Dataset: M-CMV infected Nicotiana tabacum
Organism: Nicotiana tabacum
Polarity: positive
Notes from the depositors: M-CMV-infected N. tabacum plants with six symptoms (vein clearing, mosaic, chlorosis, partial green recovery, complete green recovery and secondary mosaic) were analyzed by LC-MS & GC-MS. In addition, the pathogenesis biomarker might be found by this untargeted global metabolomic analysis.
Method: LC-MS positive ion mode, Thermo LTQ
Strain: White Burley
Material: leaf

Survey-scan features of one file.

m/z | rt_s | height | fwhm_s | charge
424.6 | 33 | 3.2e4 | 4 | -
545.0 | 33 | 3.1e4 | 1 | -
724.5 | 33 | 3.0e4 | 3 | 1
162.0 | 33 | 3.0e4 | 3 | -
265.1 | 33 | 3.0e4 | 3 | -
364.9 | 33 | 2.8e4 | 3 | -
530.9 | 33 | 2.6e4 | 5 | -
557.0 | 33 | 2.5e4 | 2 | -
362.7 | 33 | 2.4e4 | 3 | -
651.2 | 33 | 2.4e4 | 3 | 1
288.9 | 33 | 2.4e4 | 3 | -
487.1 | 33 | 2.4e4 | 5 | -
332.1 | 33 | 2.3e4 | 3 | -
790.8 | 33 | 2.3e4 | 3 | 1
566.8 | 33 | 2.2e4 | 3 | -
266.0 | 33 | 2.2e4 | 3 | -
659.4 | 33 | 2.2e4 | 4 | -
198.9 | 33 | 2.2e4 | 5 | -
205.9 | 33 | 2.2e4 | 4 | -
558.3 | 33 | 2.1e4 | 5 | -
546.1 | 33 | 2.1e4 | 3 | -
468.9 | 33 | 2.1e4 | 3 | -
608.2 | 33 | 2.0e4 | 4 | -
581.2 | 33 | 2.0e4 | 5 | -
446.3 | 33 | 2.0e4 | 4 | -
475.9 | 33 | 2.0e4 | 5 | -
859.2 | 33 | 1.9e4 | 4 | -
436.0 | 33 | 1.9e4 | 4 | -
579.6 | 33 | 1.8e4 | 4 | -
494.5 | 33 | 1.8e4 | 4 | -
683.0 | 33 | 1.7e4 | 4 | -
589.8 | 33 | 1.6e4 | 3 | -
510.6 | 33 | 1.6e4 | 4 | -
568.9 | 33 | 1.6e4 | 3 | -
642.1 | 33 | 1.5e4 | 8 | -
681.1 | 33 | 1.4e4 | 4 | -
511.1 | 33 | 1.4e4 | 4 | -
257.1 | 33 | 1.4e4 | 5 | -
810.2 | 33 | 1.4e4 | 4 | -
893.7 | 33 | 1.4e4 | 3 | -
